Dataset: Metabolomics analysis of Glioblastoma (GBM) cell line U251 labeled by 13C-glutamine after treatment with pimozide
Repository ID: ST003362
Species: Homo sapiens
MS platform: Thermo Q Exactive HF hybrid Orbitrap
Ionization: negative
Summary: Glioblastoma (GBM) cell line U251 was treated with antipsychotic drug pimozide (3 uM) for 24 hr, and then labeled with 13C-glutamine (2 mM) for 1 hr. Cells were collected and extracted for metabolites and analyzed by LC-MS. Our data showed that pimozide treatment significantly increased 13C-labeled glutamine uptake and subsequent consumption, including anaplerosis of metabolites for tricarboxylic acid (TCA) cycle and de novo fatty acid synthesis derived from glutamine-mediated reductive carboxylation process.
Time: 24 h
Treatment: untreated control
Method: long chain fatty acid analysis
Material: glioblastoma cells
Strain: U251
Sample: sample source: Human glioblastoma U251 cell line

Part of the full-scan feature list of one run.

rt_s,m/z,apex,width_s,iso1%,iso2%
642,590.347,1.5e5,3,30,-
642,188.093,6.6e4,3,-,-
642,631.023,6.5e4,2,-,-
642,679.063,5.5e4,6,-,-
642,743.414,3.2e5,2,84,-
642,530.302,2.6e5,3,27,40
642,557.313,1.2e5,2,-,-
642,502.755,1.1e5,3,73,-
642,665.046,8.4e4,32,-,-
642,446.340,7.1e4,3,-,-
642,555.007,6.6e4,1,-,-
642,608.316,3.6e5,4,32,11
642,584.357,2.3e5,3,29,-
642,583.043,9.3e4,14,-,-
642,425.375,7.5e4,3,-,-
642,707.047,5.6e4,1,-,-
642,623.339,2.2e5,4,25,-
642,557.363,1.6e5,3,52,-
642,398.328,1.2e5,4,-,-
642,564.330,9.6e4,4,42,-
642,592.300,8.1e4,3,-,-
642,545.272,6.5e4,3,-,-
642,675.044,6.3e4,6,-,-
642,301.239,6.2e4,4,-,-
642,629.018,6.9e4,19,-,-
642,508.268,1.1e5,5,-,-
643,578.347,8.5e4,4,-,-
643,594.341,5.7e4,2,-,-
643,411.007,5.5e4,1,-,-
643,777.321,2.3e5,2,61,-
643,445.337,1.7e5,4,-,-
643,293.212,1.4e5,3,-,-
643,651.026,1.0e5,66,-,-
643,690.323,7.4e4,4,-,-
643,669.018,7.1e4,5,-,-
643,598.336,6.3e4,5,-,-
643,544.267,1.4e5,4,-,-
643,563.032,6.7e4,1,-,-
643,285.207,5.7e4,5,-,-
643,663.027,5.5e4,6,-,-
